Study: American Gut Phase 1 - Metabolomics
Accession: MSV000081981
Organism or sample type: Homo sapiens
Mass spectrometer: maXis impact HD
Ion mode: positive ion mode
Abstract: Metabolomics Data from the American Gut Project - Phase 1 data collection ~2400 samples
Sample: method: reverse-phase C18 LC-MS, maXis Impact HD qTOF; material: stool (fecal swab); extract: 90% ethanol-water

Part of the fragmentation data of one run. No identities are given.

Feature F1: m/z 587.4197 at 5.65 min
89.0603 = 42
133.0864 = 48
177.1123 = 32
199.1692 = 999
200.1726 = 137
331.2481 = 21
569.3904 = 222
570.3928 = 79
571.3954 = 20
587.4190 = 209

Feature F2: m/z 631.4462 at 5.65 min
89.0600 = 39
133.0855 = 60
177.1124 = 24
199.1694 = 999
200.1722 = 120
463.2501 = 18
613.4163 = 149
614.4183 = 42
615.4217 = 13
631.4449 = 152

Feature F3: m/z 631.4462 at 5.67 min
89.0596 = 55
133.0854 = 69
177.1119 = 30
199.1690 = 999
200.1723 = 123
201.1749 = 13
613.4155 = 216
614.4200 = 71
615.4219 = 17
631.4452 = 290

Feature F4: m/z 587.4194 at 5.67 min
89.0600 = 39
133.0858 = 55
177.1108 = 24
199.1692 = 999
200.1725 = 141
201.1763 = 13
569.3882 = 137
570.3918 = 49
571.3909 = 13
587.4194 = 114

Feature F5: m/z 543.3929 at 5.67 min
89.0600 = 42
133.0855 = 41
177.1124 = 23
199.1691 = 999
200.1729 = 127
331.2512 = 13
525.3627 = 197
526.3679 = 49
543.3934 = 90

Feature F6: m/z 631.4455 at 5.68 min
89.0599 = 47
133.0859 = 55
177.1106 = 26
199.1693 = 999
200.1722 = 120
243.1937 = 12
463.2476 = 11
613.4168 = 129
614.4186 = 36
631.4454 = 147

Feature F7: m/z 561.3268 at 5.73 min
89.0614 = 31
132.0586 = 29
200.1692 = 33
201.1747 = 25
227.2000 = 34
363.1596 = 28
501.2805 = 28
503.3235 = 40
512.3227 = 41
561.3257 = 999

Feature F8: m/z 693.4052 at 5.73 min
89.0583 = 98
133.0842 = 59
177.1120 = 45
349.1826 = 123
350.1898 = 45
371.1638 = 148
635.3934 = 59
674.3817 = 45
690.4565 = 63
693.4044 = 999

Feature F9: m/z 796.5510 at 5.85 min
89.0569 = 66
166.0900 = 91
412.2434 = 52
454.2955 = 73
476.2762 = 56
517.3497 = 60
520.2983 = 61
713.3259 = 60
713.4288 = 54
796.5439 = 999

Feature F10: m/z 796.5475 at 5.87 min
171.1376 = 72
199.1322 = 44
215.1266 = 86
435.2950 = 44
437.2815 = 45
762.1232 = 53
792.4822 = 43
793.5598 = 51
794.5077 = 74
796.5474 = 999

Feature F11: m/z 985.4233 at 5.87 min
193.1007 = 89
218.1066 = 113
303.2138 = 97
362.2594 = 83
363.2382 = 103
389.0021 = 101
924.4258 = 99
925.3945 = 134
983.4451 = 482
985.4269 = 999

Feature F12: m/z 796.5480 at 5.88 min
90.0660 = 55
171.1371 = 162
177.1110 = 69
313.2844 = 58
433.2445 = 56
454.2910 = 103
707.4701 = 77
779.6404 = 55
792.5731 = 84
796.5515 = 999

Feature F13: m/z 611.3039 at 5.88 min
145.0692 = 175
429.2484 = 224
489.2774 = 137
490.2821 = 149
491.2625 = 184
549.2700 = 143
551.2867 = 559
608.3679 = 262
609.3118 = 428
611.3079 = 999

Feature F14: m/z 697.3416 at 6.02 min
457.2520 = 142
575.3186 = 137
577.2950 = 174
635.3391 = 367
637.3212 = 212
638.3126 = 154
693.4452 = 206
694.4383 = 139
695.3622 = 999
697.3495 = 992

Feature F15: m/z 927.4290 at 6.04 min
185.1331 = 166
507.2735 = 107
567.2896 = 191
807.3846 = 142
826.5558 = 191
865.4079 = 160
868.3979 = 154
923.5715 = 142
925.4448 = 999
927.4344 = 826

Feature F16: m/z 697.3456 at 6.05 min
173.1372 = 94
397.2391 = 101
515.2976 = 143
517.2754 = 113
575.3229 = 138
578.3026 = 151
635.3375 = 140
637.3550 = 111
695.3676 = 999
697.3462 = 546

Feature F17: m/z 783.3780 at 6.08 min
133.0869 = 191
542.2820 = 136
543.2876 = 217
663.3200 = 170
779.3892 = 264
779.4935 = 188
780.3779 = 374
781.3926 = 999
781.4900 = 170
783.3753 = 936

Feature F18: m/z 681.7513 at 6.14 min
89.0600 = 476
133.0855 = 736
144.0745 = 193
177.1126 = 262
221.1413 = 331
291.2308 = 287
678.4000 = 182
679.4337 = 479
680.1029 = 520
681.7496 = 999

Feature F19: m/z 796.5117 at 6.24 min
89.0601 = 16
133.0856 = 24
227.2002 = 40
228.2027 = 28
595.3333 = 31
792.5585 = 29
793.4783 = 73
793.9785 = 72
794.4798 = 38
796.5113 = 999

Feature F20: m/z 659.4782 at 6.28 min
89.0597 = 49
133.0859 = 53
177.1127 = 26
227.2006 = 999
228.2042 = 140
229.2061 = 13
463.2495 = 15
641.4481 = 108
642.4509 = 35
659.4780 = 182

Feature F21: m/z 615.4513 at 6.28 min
89.0598 = 50
133.0862 = 46
177.1115 = 20
227.2006 = 999
228.2040 = 152
229.2068 = 14
419.2247 = 13
597.4205 = 107
598.4245 = 42
615.4511 = 121

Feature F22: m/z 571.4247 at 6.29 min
89.0596 = 35
133.0859 = 35
177.1127 = 14
227.2003 = 999
228.2040 = 141
229.2077 = 13
553.3942 = 137
554.3972 = 40
571.4247 = 80

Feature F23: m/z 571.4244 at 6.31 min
89.0599 = 30
133.0856 = 43
177.1121 = 23
227.2005 = 999
228.2041 = 153
229.2052 = 14
553.3956 = 212
554.3973 = 62
555.4010 = 15
571.4250 = 131

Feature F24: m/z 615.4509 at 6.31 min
89.0597 = 44
133.0859 = 47
177.1118 = 22
227.2005 = 999
228.2039 = 148
229.2075 = 15
419.2270 = 12
597.4214 = 142
598.4236 = 48
615.4512 = 155

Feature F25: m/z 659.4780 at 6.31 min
89.0597 = 55
133.0854 = 60
177.1120 = 26
227.2004 = 999
228.2035 = 153
229.2057 = 12
463.2522 = 15
641.4473 = 101
642.4515 = 44
659.4777 = 180

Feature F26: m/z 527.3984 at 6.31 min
89.0596 = 29
133.0857 = 27
177.1114 = 19
227.2005 = 999
228.2036 = 157
229.2058 = 14
509.3684 = 168
510.3708 = 52
527.3973 = 51

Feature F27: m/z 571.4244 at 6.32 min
89.0597 = 32
133.0861 = 43
177.1123 = 22
227.2006 = 999
228.2036 = 143
229.2065 = 15
553.3947 = 154
554.3977 = 46
555.4018 = 11
571.4244 = 98

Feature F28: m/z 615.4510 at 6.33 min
89.0597 = 46
133.0857 = 45
177.1126 = 24
227.2006 = 999
228.2043 = 149
229.2060 = 17
597.4214 = 143
598.4243 = 48
599.4280 = 12
615.4513 = 167

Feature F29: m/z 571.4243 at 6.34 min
89.0599 = 35
133.0861 = 44
177.1116 = 17
227.2007 = 999
228.2040 = 157
229.2068 = 18
553.3951 = 148
554.3978 = 49
571.4247 = 92

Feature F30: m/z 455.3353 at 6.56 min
117.0909 = 86
129.0908 = 74
241.2173 = 82
283.1619 = 86
363.2802 = 90
413.2525 = 70
414.1548 = 70
441.3148 = 204
453.3003 = 162
455.3374 = 999

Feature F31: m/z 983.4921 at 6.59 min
201.1657 = 133
225.1658 = 124
683.3740 = 126
741.4239 = 183
921.4736 = 169
923.4556 = 176
924.4783 = 200
981.5139 = 458
981.6469 = 309
983.4865 = 999

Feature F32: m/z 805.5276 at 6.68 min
89.0608 = 38
133.0873 = 48
227.1736 = 39
309.2628 = 42
729.4022 = 92
801.5779 = 38
802.5866 = 62
803.5160 = 44
804.0078 = 50
805.5292 = 999

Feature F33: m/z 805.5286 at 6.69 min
89.0622 = 33
133.0852 = 47
307.2627 = 37
325.2763 = 49
369.2793 = 43
751.3889 = 33
801.5713 = 60
802.5830 = 48
804.0078 = 54
805.5286 = 999

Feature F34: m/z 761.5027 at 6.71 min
133.0834 = 36
184.0715 = 18
243.1555 = 21
463.2525 = 25
757.5350 = 56
758.5318 = 39
759.4842 = 20
759.5508 = 37
759.9732 = 24
761.5005 = 999

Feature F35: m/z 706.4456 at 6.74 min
131.0687 = 94
177.1123 = 101
221.1388 = 92
227.1982 = 112
484.3861 = 80
516.8368 = 112
703.4316 = 99
703.4824 = 88
704.4324 = 90
706.4442 = 999

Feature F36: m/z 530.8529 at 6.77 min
89.0604 = 112
133.0851 = 130
254.1430 = 64
255.2310 = 999
256.2347 = 109
519.8669 = 58
522.3264 = 71
529.3016 = 102
529.3287 = 130
530.8555 = 112

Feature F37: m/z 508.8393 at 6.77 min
89.0594 = 117
133.0849 = 159
177.1094 = 48
211.2103 = 56
227.2015 = 147
255.1926 = 54
255.2315 = 999
256.2356 = 205
500.8282 = 68
507.2876 = 173

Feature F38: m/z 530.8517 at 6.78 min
89.0585 = 80
133.0891 = 105
177.1106 = 101
255.2301 = 999
256.2360 = 160
320.1868 = 50
337.2332 = 50
457.2717 = 50
522.3387 = 66
529.3304 = 176

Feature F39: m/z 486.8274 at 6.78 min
89.0579 = 94
123.1094 = 44
133.0886 = 73
211.2015 = 45
233.2261 = 50
255.2314 = 999
256.2348 = 121
478.8123 = 75
485.2682 = 71
485.3089 = 89

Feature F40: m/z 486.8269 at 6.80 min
81.0722 = 51
85.1029 = 32
89.0598 = 98
95.0849 = 34
133.0851 = 111
211.2064 = 55
255.2316 = 999
256.2347 = 165
411.3126 = 32
485.2749 = 62

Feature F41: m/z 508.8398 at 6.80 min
133.0885 = 76
177.1129 = 77
210.1145 = 49
227.2013 = 507
232.1300 = 65
255.2308 = 999
256.2354 = 150
500.3329 = 72
500.8378 = 50
507.2929 = 102

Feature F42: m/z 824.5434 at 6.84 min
255.2308 = 33
256.2352 = 35
257.2378 = 18
595.3311 = 17
820.5849 = 35
821.5929 = 22
824.5436 = 999

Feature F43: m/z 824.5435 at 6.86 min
255.2318 = 39
256.2356 = 28
595.3302 = 23
820.5922 = 32
821.5917 = 19
824.5440 = 999

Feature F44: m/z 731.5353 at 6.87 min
89.0594 = 49
133.0854 = 53
177.1118 = 32
255.2319 = 999
256.2353 = 177
257.2393 = 21
507.2799 = 14
713.5046 = 118
714.5097 = 45
731.5358 = 370

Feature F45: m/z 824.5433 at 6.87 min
255.2305 = 43
256.2361 = 38
257.2400 = 12
595.3301 = 26
820.5837 = 24
821.5822 = 20
824.5435 = 999

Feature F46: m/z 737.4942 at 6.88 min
735.4872 = 999
737.4931 = 101

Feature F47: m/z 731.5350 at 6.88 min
89.0599 = 57
133.0858 = 64
177.1127 = 25
255.2318 = 999
256.2354 = 186
257.2400 = 20
507.2798 = 20
713.5041 = 103
714.5084 = 38
731.5352 = 301

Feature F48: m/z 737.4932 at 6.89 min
507.2777 = 10
735.4875 = 999
737.4942 = 107

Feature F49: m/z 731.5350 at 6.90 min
89.0597 = 53
133.0852 = 55
177.1116 = 25
255.2318 = 999
256.2349 = 173
257.2354 = 18
507.2805 = 13
713.5027 = 68
714.5076 = 27
731.5356 = 194

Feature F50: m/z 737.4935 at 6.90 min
735.4874 = 999
737.4944 = 107

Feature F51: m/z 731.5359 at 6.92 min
89.0596 = 40
133.0859 = 44
177.1134 = 23
255.2321 = 999
256.2349 = 172
257.2360 = 12
507.2776 = 16
713.5071 = 68
714.5055 = 19
731.5375 = 204

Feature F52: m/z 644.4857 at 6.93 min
89.0599 = 49
133.0857 = 57
177.1126 = 17
255.2321 = 999
256.2353 = 177
257.2383 = 22
625.4528 = 132
626.4570 = 47
642.4800 = 452
644.4850 = 37

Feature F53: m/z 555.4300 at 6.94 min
89.0599 = 27
133.0851 = 26
177.1118 = 10
255.2318 = 999
256.2356 = 176
257.2390 = 18
537.3993 = 164
538.4037 = 49
552.2664 = 20
555.4294 = 70

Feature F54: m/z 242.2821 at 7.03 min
85.1019 = 29
99.1180 = 5
126.0401 = 6
149.1338 = 6
165.1577 = 6
232.8491 = 8
238.2962 = 8
242.2843 = 999

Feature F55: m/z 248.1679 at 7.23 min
83.0606 = 84
124.0868 = 999
148.0871 = 65
165.1179 = 135
189.1155 = 70
190.1137 = 48
206.1053 = 60
219.1747 = 50

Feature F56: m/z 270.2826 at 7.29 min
83.0880 = 58
123.1174 = 58
177.1655 = 72
228.2292 = 263
251.2327 = 72
254.2467 = 80
270.2787 = 999

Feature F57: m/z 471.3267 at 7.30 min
251.9998 = 46
289.1579 = 49
297.2562 = 63
307.2578 = 61
413.2799 = 49
452.3264 = 56
468.4291 = 53
469.3317 = 130
469.4019 = 49
471.3323 = 999

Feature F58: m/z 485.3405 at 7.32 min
115.0762 = 92
168.1382 = 123
175.1458 = 96
184.1373 = 92
188.0982 = 127
221.0950 = 123
227.1989 = 157
482.5640 = 140
483.3341 = 284
485.3430 = 999

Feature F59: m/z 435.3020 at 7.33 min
87.0393 = 109
89.0572 = 212
98.9855 = 999
124.1260 = 103
133.0846 = 106
276.2729 = 126
283.2826 = 123
347.2477 = 123
377.2726 = 123
435.3015 = 916

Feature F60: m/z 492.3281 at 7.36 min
89.0611 = 118
133.0847 = 149
144.0785 = 57
171.1405 = 157
177.1131 = 82
239.2342 = 64
283.1854 = 61
283.2639 = 999
284.2639 = 176
489.3109 = 51

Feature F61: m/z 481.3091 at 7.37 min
89.0598 = 120
131.0686 = 24
133.0856 = 150
177.1102 = 70
199.1266 = 24
283.2631 = 754
284.2664 = 126
309.1914 = 24
479.3329 = 115
481.3070 = 999

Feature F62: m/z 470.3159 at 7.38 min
81.0688 = 36
89.0607 = 96
133.0892 = 104
166.0903 = 36
177.1132 = 36
283.2622 = 999
284.2663 = 204
307.2152 = 40
461.3637 = 40
470.3175 = 141

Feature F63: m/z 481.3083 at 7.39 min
87.0441 = 23
89.0598 = 75
133.0851 = 98
177.1147 = 64
239.2326 = 44
283.2624 = 551
284.2679 = 115
470.3203 = 18
479.3293 = 34
481.3066 = 999

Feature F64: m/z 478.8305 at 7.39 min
85.1018 = 38
89.0596 = 154
95.0844 = 38
109.1017 = 26
133.0840 = 79
177.1104 = 59
199.1717 = 25
221.1354 = 48
283.2625 = 999
284.2680 = 204

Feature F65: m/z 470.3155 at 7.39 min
87.0795 = 67
89.0609 = 97
95.0866 = 70
133.0843 = 83
166.0906 = 102
239.2363 = 75
283.2633 = 999
284.2635 = 263
377.2156 = 98
470.3200 = 180

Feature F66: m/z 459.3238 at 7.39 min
89.0592 = 208
133.0868 = 215
134.0892 = 39
177.1113 = 119
221.1362 = 46
239.2351 = 52
240.2425 = 44
283.2623 = 999
284.2655 = 186
457.3525 = 247

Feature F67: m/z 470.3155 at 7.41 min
83.0862 = 59
89.0584 = 191
133.0879 = 75
177.1092 = 63
239.2398 = 158
283.2068 = 58
283.2614 = 999
284.2675 = 326
351.2086 = 82
470.3096 = 209

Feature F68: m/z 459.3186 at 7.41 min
89.0576 = 205
102.0659 = 25
133.0850 = 136
155.0993 = 43
177.1129 = 141
221.1387 = 24
239.2363 = 67
283.2626 = 999
284.2659 = 141
457.3477 = 120

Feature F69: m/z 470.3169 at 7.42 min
83.0840 = 39
87.0428 = 53
89.0586 = 62
95.0835 = 48
239.2366 = 58
243.1602 = 35
283.2630 = 999
284.2677 = 284
467.5324 = 35
470.3233 = 110

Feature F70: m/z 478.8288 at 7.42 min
87.0437 = 46
89.0596 = 43
133.0844 = 107
199.1262 = 39
199.1728 = 50
255.2299 = 47
283.2625 = 999
284.2636 = 115
351.7031 = 39
470.8223 = 41

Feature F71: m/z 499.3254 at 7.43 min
133.0857 = 45
171.1315 = 56
227.2004 = 41
261.2603 = 67
283.2626 = 555
284.2674 = 185
377.2195 = 53
380.3277 = 42
497.3392 = 93
499.3237 = 999

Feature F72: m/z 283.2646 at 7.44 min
81.0544 = 83
98.1043 = 67
147.1108 = 57
157.1053 = 57
163.1474 = 70
173.0954 = 57
225.1436 = 78
243.2834 = 67
263.8803 = 62
283.2648 = 999

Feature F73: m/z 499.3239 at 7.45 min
199.1406 = 39
254.1400 = 39
261.2004 = 37
283.2644 = 256
284.2610 = 50
441.3252 = 50
496.3117 = 30
496.8203 = 33
497.3574 = 104
499.3235 = 999

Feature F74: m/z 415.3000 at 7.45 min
83.0852 = 97
85.1021 = 126
89.0577 = 205
109.0988 = 97
133.0875 = 381
177.1128 = 239
235.2422 = 101
283.2636 = 999
284.2647 = 302
413.3241 = 170

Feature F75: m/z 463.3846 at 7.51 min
121.1063 = 82
163.1000 = 103
165.0915 = 215
205.1292 = 126
227.0228 = 76
283.2641 = 999
284.2646 = 412
285.2737 = 118
427.3546 = 370
428.3699 = 90

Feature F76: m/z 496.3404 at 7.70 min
89.0562 = 176
113.9309 = 59
133.0859 = 132
283.2626 = 999
284.2642 = 233
365.8452 = 69
477.3808 = 226
479.3353 = 59
494.5693 = 82
496.3333 = 562

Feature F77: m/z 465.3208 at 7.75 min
122.0997 = 66
137.0639 = 66
165.0912 = 72
227.1974 = 128
255.2318 = 119
289.1544 = 66
405.2913 = 74
435.2881 = 74
463.2164 = 70
465.3214 = 999

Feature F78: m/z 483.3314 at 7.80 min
481.2780 = 16
481.3489 = 999
483.3296 = 107

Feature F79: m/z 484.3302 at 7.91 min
89.0564 = 260
133.0837 = 137
166.0900 = 146
210.1181 = 152
227.1997 = 209
268.2751 = 155
311.2920 = 999
312.2949 = 328
481.3502 = 131
482.3680 = 176

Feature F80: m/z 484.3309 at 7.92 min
85.0988 = 41
87.0439 = 44
89.0595 = 50
117.0939 = 40
183.1725 = 38
210.1269 = 37
267.2691 = 58
311.2957 = 999
312.2979 = 168
481.3481 = 54

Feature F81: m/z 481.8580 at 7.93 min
85.1004 = 115
177.1091 = 123
188.1040 = 62
222.1509 = 78
228.2047 = 62
265.1748 = 75
311.2914 = 999
312.2987 = 182
463.3876 = 67
480.2974 = 64

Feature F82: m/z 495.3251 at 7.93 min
83.0856 = 22
89.0596 = 124
133.0857 = 146
177.1116 = 123
199.1234 = 26
221.1383 = 44
267.2700 = 34
311.2953 = 735
312.2971 = 130
495.3221 = 999

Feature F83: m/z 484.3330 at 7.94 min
89.0594 = 160
95.0840 = 106
115.1094 = 48
267.2721 = 80
311.2949 = 999
312.2969 = 224
313.2956 = 52
481.2621 = 47
481.3489 = 47
482.2813 = 46

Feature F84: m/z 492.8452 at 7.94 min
87.0446 = 34
89.0594 = 101
133.0837 = 43
155.0974 = 75
177.1120 = 102
199.1691 = 53
221.1370 = 50
297.2725 = 36
311.2955 = 999
312.2977 = 235

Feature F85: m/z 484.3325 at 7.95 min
89.0600 = 134
95.0843 = 65
133.0906 = 71
144.0770 = 61
173.1578 = 45
311.2949 = 999
312.2990 = 422
313.2979 = 44
445.3168 = 45
481.3501 = 55

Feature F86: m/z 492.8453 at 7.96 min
87.0437 = 29
89.0598 = 297
91.0754 = 34
109.0999 = 39
133.0853 = 106
177.1101 = 75
267.2695 = 48
311.2950 = 999
312.2950 = 258
484.3423 = 33

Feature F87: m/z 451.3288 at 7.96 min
87.0419 = 138
89.0608 = 485
98.9859 = 105
133.0831 = 273
134.0885 = 92
171.1410 = 131
177.1140 = 354
227.2030 = 142
311.2952 = 999
312.3005 = 253

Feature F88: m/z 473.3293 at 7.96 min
89.0599 = 317
133.0858 = 358
155.1014 = 81
171.1349 = 49
175.0998 = 76
177.1118 = 196
265.1594 = 55
311.2942 = 999
312.2982 = 330
471.3365 = 175

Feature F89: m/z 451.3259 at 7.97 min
80.0553 = 77
89.0593 = 343
133.0849 = 179
171.1377 = 72
177.1128 = 83
183.1706 = 67
227.1975 = 121
311.2928 = 999
312.2993 = 212
449.3294 = 73

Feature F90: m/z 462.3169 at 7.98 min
85.0990 = 60
89.0596 = 106
97.0983 = 59
137.1301 = 57
167.1828 = 60
221.1395 = 81
267.2700 = 111
283.2531 = 66
311.2935 = 999
312.2937 = 242

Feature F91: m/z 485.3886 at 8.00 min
99.0840 = 48
108.0842 = 44
133.0979 = 47
144.1357 = 48
166.0921 = 81
188.0974 = 41
311.2919 = 426
414.1457 = 47
483.3384 = 154
485.3852 = 999

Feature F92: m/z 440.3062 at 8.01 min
87.0426 = 234
89.0108 = 270
97.0900 = 270
109.1008 = 243
189.1680 = 315
242.1458 = 270
311.2906 = 999
357.2440 = 405
423.1964 = 288
438.5022 = 792

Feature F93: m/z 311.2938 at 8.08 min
83.0869 = 13
85.1007 = 10
99.1121 = 9
116.8963 = 10
143.8727 = 16
181.9956 = 12
209.1912 = 9
265.9416 = 8
309.2768 = 15
311.2943 = 999

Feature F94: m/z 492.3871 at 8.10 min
89.0622 = 73
123.0989 = 67
249.2493 = 54
283.2658 = 154
297.3140 = 60
300.1373 = 58
311.2928 = 999
312.2950 = 273
457.3565 = 54
475.3505 = 69

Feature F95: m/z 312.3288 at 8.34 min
105.0693 = 72
165.1234 = 77
183.1776 = 51
228.2300 = 49
250.1932 = 64
254.1475 = 38
257.1289 = 38
269.3031 = 53
310.3246 = 107
312.3265 = 999

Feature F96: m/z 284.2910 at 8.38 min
83.0868 = 63
135.1046 = 63
153.0234 = 58
190.8760 = 75
209.1849 = 65
238.2580 = 63
242.2939 = 128
247.2378 = 79
265.2665 = 130
284.2937 = 999

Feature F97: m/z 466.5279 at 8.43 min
150.0511 = 908
167.0838 = 726
196.9941 = 968
210.0535 = 999
239.1470 = 726
270.3185 = 968
423.1594 = 635
449.3581 = 787
453.2857 = 818
464.3226 = 847

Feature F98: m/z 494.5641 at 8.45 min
98.9836 = 568
108.0848 = 123
124.0863 = 99
148.1180 = 110
366.8047 = 140
438.1139 = 150
469.5651 = 147
489.7934 = 133
491.3611 = 198
494.5648 = 999

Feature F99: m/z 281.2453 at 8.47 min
83.0862 = 999
84.0805 = 333
114.0889 = 454
150.0294 = 394
166.1676 = 560
215.9024 = 394
265.2171 = 575
266.2838 = 409

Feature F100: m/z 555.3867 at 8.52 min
89.0616 = 25
120.0888 = 25
133.0836 = 31
201.1676 = 30
265.1689 = 28
535.4573 = 94
536.4555 = 52
553.4083 = 68
553.4966 = 44
555.3868 = 999

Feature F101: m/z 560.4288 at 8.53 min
87.0419 = 44
115.1110 = 80
117.0896 = 286
173.1570 = 76
175.1339 = 101
233.1776 = 80
556.3895 = 42
557.4375 = 999
558.4446 = 364
558.5308 = 50

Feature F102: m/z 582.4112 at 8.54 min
81.0279 = 76
89.0604 = 146
138.1094 = 90
173.1530 = 217
283.2651 = 123
311.2959 = 96
580.3859 = 156
580.4516 = 180
580.4943 = 220
582.4036 = 999

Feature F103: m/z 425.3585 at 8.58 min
111.0767 = 85
145.0856 = 63
149.0960 = 91
284.8111 = 60
292.0644 = 85
396.3839 = 63
420.4975 = 60
423.1913 = 80
423.2541 = 63
425.3634 = 999

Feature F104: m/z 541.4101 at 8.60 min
175.1366 = 77
203.1298 = 111
224.0768 = 94
259.1550 = 92
279.1856 = 75
283.2574 = 111
284.2997 = 75
538.3435 = 107
538.5411 = 83
541.4084 = 999

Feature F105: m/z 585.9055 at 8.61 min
87.0442 = 143
110.9676 = 88
186.1060 = 83
227.1993 = 999
228.2096 = 107
582.3651 = 117
582.4158 = 303
583.4082 = 208
583.9074 = 109
585.9061 = 167

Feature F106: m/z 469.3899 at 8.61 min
172.1346 = 48
175.1463 = 53
240.1613 = 55
343.2896 = 55
352.3343 = 67
436.0121 = 53
466.5362 = 367
467.3362 = 197
467.5378 = 469
469.3863 = 999

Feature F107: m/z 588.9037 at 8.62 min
175.1336 = 81
177.1126 = 87
227.2003 = 999
228.2040 = 131
255.2337 = 179
577.9138 = 110
585.4346 = 248
586.0561 = 102
586.4276 = 133
587.3949 = 83

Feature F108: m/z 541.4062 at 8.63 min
87.0444 = 125
256.2583 = 158
282.2926 = 150
283.2444 = 96
283.2829 = 93
296.8169 = 88
300.2574 = 112
538.5432 = 171
539.4056 = 112
541.4039 = 999

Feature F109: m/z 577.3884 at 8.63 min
99.0828 = 133
117.0940 = 174
175.1318 = 90
186.1261 = 167
227.2034 = 999
228.2064 = 92
255.2364 = 127
558.4568 = 126
559.4560 = 247
575.3909 = 201

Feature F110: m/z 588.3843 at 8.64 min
117.0867 = 63
175.1294 = 75
199.1677 = 108
227.2000 = 734
228.2012 = 89
233.1714 = 81
585.3943 = 67
585.9123 = 192
586.4155 = 120
588.3840 = 999

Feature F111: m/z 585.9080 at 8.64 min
130.0849 = 88
173.1571 = 95
199.1678 = 132
227.2011 = 999
228.2081 = 193
271.2289 = 98
582.8640 = 152
583.3989 = 87
583.4493 = 96
585.9084 = 307

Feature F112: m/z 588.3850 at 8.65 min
117.0526 = 71
117.0900 = 77
173.1505 = 70
199.1387 = 75
227.1998 = 999
228.2001 = 105
255.2304 = 98
585.9095 = 119
586.4031 = 151
588.3843 = 973

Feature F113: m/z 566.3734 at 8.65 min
117.0898 = 111
175.1336 = 60
227.2014 = 680
228.2019 = 69
282.2791 = 99
309.3258 = 59
310.3077 = 165
311.3137 = 58
563.8977 = 78
566.3719 = 999

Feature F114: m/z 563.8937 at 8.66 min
117.0893 = 94
183.1794 = 90
199.1687 = 87
227.2022 = 999
228.2041 = 105
282.2780 = 142
299.3084 = 98
310.3087 = 86
561.3223 = 266
562.3287 = 174

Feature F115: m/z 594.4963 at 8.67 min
117.0900 = 159
310.3122 = 494
311.3065 = 95
327.3396 = 141
339.3262 = 999
340.3288 = 217
577.4607 = 184
591.4327 = 124
592.4360 = 148
594.5002 = 300

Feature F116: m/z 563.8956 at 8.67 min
133.0883 = 100
175.1420 = 92
177.1127 = 117
227.1992 = 999
311.2929 = 148
327.3368 = 103
561.3226 = 265
561.3569 = 145
562.3242 = 109
563.8882 = 269

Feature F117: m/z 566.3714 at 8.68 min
109.0993 = 63
117.0608 = 53
227.2020 = 471
282.2792 = 97
299.3138 = 47
310.3130 = 109
311.3108 = 103
563.9028 = 69
564.4001 = 107
566.3718 = 999

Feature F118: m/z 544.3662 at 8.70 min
177.1086 = 149
199.1708 = 195
227.1969 = 835
233.1742 = 210
302.2035 = 115
501.3041 = 132
505.3533 = 121
541.4188 = 175
541.5416 = 129
544.3615 = 999
